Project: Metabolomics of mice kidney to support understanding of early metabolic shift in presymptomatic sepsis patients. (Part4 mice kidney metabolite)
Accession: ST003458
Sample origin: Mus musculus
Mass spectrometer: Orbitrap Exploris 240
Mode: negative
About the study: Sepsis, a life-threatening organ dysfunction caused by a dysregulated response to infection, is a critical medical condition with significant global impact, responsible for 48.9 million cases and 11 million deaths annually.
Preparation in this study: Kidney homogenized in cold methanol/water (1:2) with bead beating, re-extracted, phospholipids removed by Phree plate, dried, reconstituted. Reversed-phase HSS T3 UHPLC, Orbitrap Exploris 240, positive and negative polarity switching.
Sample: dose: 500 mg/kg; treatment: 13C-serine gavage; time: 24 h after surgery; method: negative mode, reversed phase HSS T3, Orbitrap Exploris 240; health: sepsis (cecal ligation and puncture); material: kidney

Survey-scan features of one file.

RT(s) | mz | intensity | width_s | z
70 | 272.992 | 1.7e5 | 4 | -
70 | 158.931 | 1.6e5 | 3 | -
70 | 161.009 | 1.5e5 | 3 | -
70 | 144.952 | 1.3e5 | 3 | -
70 | 222.992 | 1.1e5 | 3 | -
70 | 221.903 | 1.1e5 | 6 | -
70 | 100.934 | 9.8e4 | 3 | -
70 | 203.937 | 9.5e4 | 3 | -
71 | 449.108 | 5.1e5 | 3 | -
71 | 236.078 | 1.8e5 | 3 | -
71 | 241.094 | 1.6e5 | 4 | -
71 | 389.094 | 1.4e5 | 2 | -
71 | 244.997 | 1.0e5 | 3 | -
71 | 177.040 | 6.1e5 | 4 | -
71 | 391.110 | 3.3e5 | 2 | -
71 | 201.052 | 1.7e5 | 3 | -
71 | 159.030 | 1.4e5 | 3 | -
71 | 127.051 | 1.0e5 | 3 | -
72 | 258.979 | 3.0e5 | 3 | -
72 | 307.115 | 1.6e5 | 4 | -
72 | 225.099 | 1.4e5 | 2 | -
72 | 217.976 | 9.3e4 | 4 | -
73 | 129.019 | 3.9e5 | 5 | -
73 | 253.057 | 2.5e5 | 4 | -
73 | 156.078 | 2.3e5 | 2 | -
73 | 202.084 | 2.2e5 | 3 | -
73 | 242.052 | 1.8e5 | 3 | -
73 | 322.095 | 1.2e5 | 2 | -
73 | 174.101 | 1.0e5 | 3 | -
73 | 219.062 | 7.0e5 | 3 | 1
73 | 151.077 | 6.4e5 | 3 | -
73 | 189.052 | 3.9e5 | 3 | -
73 | 399.095 | 2.7e5 | 3 | -
73 | 209.030 | 2.3e5 | 5 | -
73 | 302.101 | 2.1e5 | 3 | -
73 | 369.085 | 2.0e5 | 2 | -
73 | 293.049 | 1.9e5 | 3 | -
73 | 298.114 | 1.9e5 | 3 | -
73 | 147.030 | 1.6e5 | 8 | -
73 | 397.080 | 1.4e5 | 5 | -
73 | 171.041 | 1.3e5 | 3 | -
73 | 242.080 | 1.1e5 | 3 | -
73 | 182.997 | 1.0e5 | 5 | -
74 | 382.104 | 6.1e5 | 3 | -
74 | 380.088 | 4.5e5 | 3 | -
74 | 138.971 | 4.4e5 | 3 | -
74 | 119.035 | 4.3e5 | 4 | -
74 | 352.093 | 4.2e5 | 3 | -
74 | 71.014 | 4.2e5 | 9 | -
74 | 101.024 | 4.0e5 | 4 | 1
74 | 245.971 | 3.9e5 | 3 | -
74 | 253.050 | 3.7e5 | 3 | -
74 | 366.109 | 3.6e5 | 4 | -
74 | 347.018 | 3.3e5 | 4 | -
74 | 286.974 | 3.1e5 | 3 | 1
74 | 379.069 | 2.7e5 | 3 | -
74 | 161.046 | 2.7e5 | 7 | 1
74 | 315.081 | 1.9e5 | 3 | -
74 | 346.010 | 1.8e5 | 3 | -
74 | 246.073 | 1.7e5 | 3 | -
74 | 75.009 | 1.5e5 | 7 | -
74 | 274.141 | 1.3e5 | 5 | -
74 | 147.043 | 1.0e5 | 3 | -
75 | 300.040 | 5.3e5 | 3 | -
75 | 322.083 | 2.5e5 | 3 | -
75 | 368.125 | 2.3e5 | 3 | -
75 | 143.035 | 1.6e5 | 5 | -
75 | 319.984 | 1.2e5 | 3 | -
75 | 228.799 | 1.2e5 | 3 | -
75 | 226.801 | 6.1e5 | 3 | -
75 | 232.094 | 4.0e5 | 3 | -
75 | 187.038 | 3.1e5 | 2 | -
75 | 427.126 | 2.6e5 | 3 | -
75 | 275.054 | 2.4e5 | 4 | -
75 | 116.929 | 2.1e5 | 21 | -
75 | 118.993 | 1.7e5 | 26 | -
75 | 387.117 | 1.6e5 | 7 | -
75 | 229.046 | 1.4e5 | 3 | -
75 | 247.057 | 1.3e5 | 3 | -
76 | 339.110 | 6.6e5 | 3 | 1
76 | 120.013 | 2.8e5 | 2 | -
76 | 341.126 | 2.7e5 | 2 | -
76 | 237.883 | 2.7e5 | 2 | -
76 | 333.178 | 2.2e5 | 3 | -
76 | 239.881 | 1.8e5 | 2 | -
76 | 397.116 | 1.7e5 | 5 | -
76 | 338.114 | 1.2e5 | 2 | -
77 | 298.115 | 4.5e5 | 3 | -
77 | 197.067 | 4.4e5 | 3 | -
77 | 209.067 | 2.7e5 | 5 | -
77 | 321.131 | 1.8e5 | 3 | -
77 | 308.099 | 7.1e5 | 4 | 1
77 | 96.970 | 3.1e5 | 14 | -
78 | 256.050 | 5.2e5 | 5 | 1
78 | 124.007 | 3.5e5 | 3 | -
78 | 293.049 | 2.3e5 | 3 | -
78 | 164.039 | 2.1e5 | 3 | -
78 | 174.089 | 1.9e5 | 3 | -
78 | 116.035 | 1.6e5 | 3 | -
79 | 142.999 | 6.6e5 | 3 | -
